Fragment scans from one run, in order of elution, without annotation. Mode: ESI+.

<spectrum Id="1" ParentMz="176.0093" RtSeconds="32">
<mz>76.9983 86.0048 95.0096 96.0022 104.0147 106.9988 116.0069 125.0104 137.0044 146.0081</mz>
<intensity>8.1 50.8 100.0 9.3 5.6 6.0 11.6 11.2 6.4 10.7</intensity>
</spectrum>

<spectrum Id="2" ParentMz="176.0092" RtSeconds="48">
<mz>76.9874 86.0051 95.0090 96.0026 104.0145 107.0004 108.9946 110.0193 110.1117 116.0077</mz>
<intensity>7.6 21.2 100.0 11.3 35.8 10.1 3.6 3.7 3.4 27.6</intensity>
</spectrum>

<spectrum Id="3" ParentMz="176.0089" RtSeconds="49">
<mz>76.9971 77.9872 86.0038 87.9979 95.0090 95.9929 104.0130 116.0051 125.0088 146.0079</mz>
<intensity>9.9 6.0 15.4 8.4 100.0 8.7 54.3 56.9 18.2 9.0</intensity>
</spectrum>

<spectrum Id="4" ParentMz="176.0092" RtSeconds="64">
<mz>80.9154 86.0038 86.0588 87.9989 95.0102 104.0147 116.0050 118.9485 125.0124 146.0061</mz>
<intensity>8.7 31.0 11.2 8.0 100.0 73.3 31.6 8.1 23.4 21.8</intensity>
</spectrum>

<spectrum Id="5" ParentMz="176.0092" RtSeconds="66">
<mz>76.9996 77.9880 86.0045 86.9947 88.0023 95.0089 95.9963 104.0142 116.0081 146.0082</mz>
<intensity>19.7 8.8 67.2 8.3 6.7 100.0 8.7 31.2 14.2 5.3</intensity>
</spectrum>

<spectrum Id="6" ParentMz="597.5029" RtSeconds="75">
<mz>413.9485 415.0235 424.3703 451.5044 519.4824 519.8610 519.9958 528.4975 528.9935 529.5065</mz>
<intensity>14.7 21.6 12.2 12.9 23.8 18.7 11.6 100.0 12.7 11.8</intensity>
</spectrum>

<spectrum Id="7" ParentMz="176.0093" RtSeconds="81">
<mz>86.0041 95.0098 96.0003 99.0078 104.0140 107.0007 116.0074 116.9940 125.0095 146.0081</mz>
<intensity>41.6 100.0 6.5 5.4 30.5 14.5 14.9 6.8 24.1 13.1</intensity>
</spectrum>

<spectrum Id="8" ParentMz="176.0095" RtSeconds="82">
<mz>76.9989 86.0034 86.9945 95.0096 96.0025 104.0155 109.9865 116.0052 125.0126 146.0081</mz>
<intensity>19.8 32.9 5.9 100.0 13.4 40.3 3.5 31.1 3.2 23.1</intensity>
</spectrum>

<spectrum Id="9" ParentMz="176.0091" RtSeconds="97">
<mz>77.0006 77.9881 86.0032 95.0088 96.0019 116.0070 118.0043 125.0101 146.0078 152.9885</mz>
<intensity>9.5 4.5 41.1 100.0 18.8 57.6 5.9 9.3 14.7 4.7</intensity>
</spectrum>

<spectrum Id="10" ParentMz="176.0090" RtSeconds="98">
<mz>76.9934 86.0047 95.0094 95.9982 98.0001 104.0154 107.0014 116.0044 125.0111 146.0107</mz>
<intensity>7.0 41.7 100.0 10.4 5.9 18.1 9.0 11.3 10.6 11.3</intensity>
</spectrum>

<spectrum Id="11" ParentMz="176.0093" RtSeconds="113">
<mz>79.0179 86.0041 86.9910 95.0092 96.0099 97.0042 104.0144 106.9994 109.9847 116.0059</mz>
<intensity>3.8 24.3 5.1 100.0 7.7 2.8 25.2 4.2 3.2 23.2</intensity>
</spectrum>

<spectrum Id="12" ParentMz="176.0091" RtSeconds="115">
<mz>76.9999 86.0036 86.9961 95.0087 95.9990 97.0054 104.0143 107.0016 116.0059 146.0074</mz>
<intensity>4.9 29.0 17.4 100.0 9.2 5.7 42.5 7.3 39.3 13.4</intensity>
</spectrum>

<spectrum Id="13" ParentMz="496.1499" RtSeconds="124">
<mz>145.0643 173.0610 219.0502 221.0813 240.0548 243.0646 249.0603 295.0491 350.0919 351.0972</mz>
<intensity>18.3 9.5 11.8 11.9 11.6 10.0 68.8 16.3 100.0 9.3</intensity>
</spectrum>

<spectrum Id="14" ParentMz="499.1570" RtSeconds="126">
<mz>130.0892 165.1391 191.0697 191.1513 211.0339 243.0642 244.0691 261.0742 345.1230 362.4165</mz>
<intensity>2.2 1.8 1.5 1.5 1.9 100.0 11.8 17.8 2.0 1.7</intensity>
</spectrum>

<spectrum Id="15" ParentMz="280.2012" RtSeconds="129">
<mz>95.0557 96.0649 127.1131 154.0968 203.0675 221.1642 222.1720 238.1849 239.1936 280.2026</mz>
<intensity>6.4 7.9 8.9 6.9 10.1 100.0 19.0 12.6 6.8 66.9</intensity>
</spectrum>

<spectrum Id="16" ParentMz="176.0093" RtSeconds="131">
<mz>76.9979 86.0039 86.9952 95.0086 104.0137 107.0006 107.9893 116.0054 125.0109 146.0069</mz>
<intensity>8.0 52.8 9.5 100.0 37.1 5.8 6.8 27.1 7.4 14.3</intensity>
</spectrum>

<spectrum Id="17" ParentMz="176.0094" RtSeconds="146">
<mz>77.9867 86.0048 86.9929 95.0088 96.0038 96.9956 104.0151 116.0071 125.0127 146.0072</mz>
<intensity>10.4 33.2 15.5 100.0 6.6 6.6 39.6 33.2 9.2 19.3</intensity>
</spectrum>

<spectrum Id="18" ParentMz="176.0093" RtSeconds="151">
<mz>86.0038 86.9998 95.0094 96.0087 104.0139 106.9973 109.9894 116.0055 125.0167 146.0071</mz>
<intensity>24.4 13.6 100.0 12.3 11.5 6.4 5.7 26.8 6.9 14.0</intensity>
</spectrum>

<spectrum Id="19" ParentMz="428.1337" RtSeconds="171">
<mz>86.0978 241.0475 269.0465 287.0545 297.0357 301.0725 319.0800 325.0389 343.0442 410.1242</mz>
<intensity>33.9 50.4 70.5 19.1 23.7 30.0 18.7 100.0 85.1 32.0</intensity>
</spectrum>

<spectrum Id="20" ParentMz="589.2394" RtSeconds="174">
<mz>229.0480 257.0448 342.1332 343.1316 360.1485 440.1332 450.1193 468.1286 553.2174 589.2455</mz>
<intensity>50.1 41.0 100.0 31.1 54.3 30.5 28.6 28.3 69.5 43.5</intensity>
</spectrum>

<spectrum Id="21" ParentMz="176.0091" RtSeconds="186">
<mz>77.0011 86.0041 87.9969 95.0096 104.0139 107.0027 107.9909 116.0063 125.0109 146.0073</mz>
<intensity>7.0 38.4 5.0 100.0 49.3 8.5 7.6 29.6 11.0 16.6</intensity>
</spectrum>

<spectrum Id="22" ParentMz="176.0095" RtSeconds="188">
<mz>76.9998 86.0030 86.9938 95.0088 95.9992 104.0129 106.9991 116.0053 118.9877 146.0094</mz>
<intensity>18.1 52.1 8.2 100.0 6.3 30.9 5.7 25.5 6.7 12.8</intensity>
</spectrum>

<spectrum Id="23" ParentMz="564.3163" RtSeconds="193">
<mz>133.0617 147.0778 149.0568 151.0397 165.0529 173.0581 191.0704 247.1335 248.1340 265.1427</mz>
<intensity>2.6 6.4 3.3 9.2 17.1 4.3 10.3 100.0 8.3 28.4</intensity>
</spectrum>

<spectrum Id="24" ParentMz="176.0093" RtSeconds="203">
<mz>76.9992 86.0043 86.9934 95.0090 95.0318 95.9961 104.0157 116.0059 125.0090 146.0073</mz>
<intensity>10.0 42.5 17.1 100.0 5.8 5.3 29.7 45.7 14.8 14.9</intensity>
</spectrum>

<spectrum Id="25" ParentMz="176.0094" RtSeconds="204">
<mz>79.0218 86.0039 86.0472 95.0090 97.0039 104.0146 107.0013 116.0059 125.0097 146.0064</mz>
<intensity>8.9 7.6 5.1 100.0 11.1 25.1 10.5 52.2 12.2 16.9</intensity>
</spectrum>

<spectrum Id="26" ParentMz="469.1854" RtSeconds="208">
<mz>174.9990 205.0520 207.0268 323.0594 339.0886 340.1017 341.0689 355.0813 413.1263 414.1280</mz>
<intensity>17.3 32.2 30.3 14.2 18.4 18.0 29.6 30.9 100.0 18.6</intensity>
</spectrum>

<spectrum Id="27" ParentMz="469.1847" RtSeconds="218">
<mz>177.0172 205.0522 293.0421 311.0596 321.0770 339.0858 353.0982 381.0984 437.1598 438.1601</mz>
<intensity>8.0 23.1 9.3 12.0 12.1 14.4 10.4 17.5 100.0 13.9</intensity>
</spectrum>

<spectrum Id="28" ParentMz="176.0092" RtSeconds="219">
<mz>76.9997 86.0053 86.9922 88.0007 95.0080 95.9979 104.0135 108.0086 109.9851 116.0035</mz>
<intensity>21.0 42.3 6.2 7.1 100.0 14.1 38.7 5.9 5.8 21.8</intensity>
</spectrum>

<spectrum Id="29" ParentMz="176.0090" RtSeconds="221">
<mz>86.0045 86.9962 95.0095 95.9977 99.0045 99.9741 104.0153 108.0098 116.0064 125.0121</mz>
<intensity>17.6 7.3 100.0 6.2 7.6 6.2 13.7 7.8 21.3 7.8</intensity>
</spectrum>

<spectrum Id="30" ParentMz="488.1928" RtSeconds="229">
<mz>135.0434 137.0229 177.0521 189.1262 243.0676 244.0707 285.1121 286.1143 317.1382 318.1410</mz>
<intensity>3.6 13.4 2.6 3.3 9.1 2.6 100.0 9.5 49.7 5.2</intensity>
</spectrum>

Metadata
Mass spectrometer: Maxis II HD Bruker q-TOF
Run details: material: 3-methyl-3,4-dihydro-1H-1,4-benzodiazepine-2,5-dione; run type: standard
Project: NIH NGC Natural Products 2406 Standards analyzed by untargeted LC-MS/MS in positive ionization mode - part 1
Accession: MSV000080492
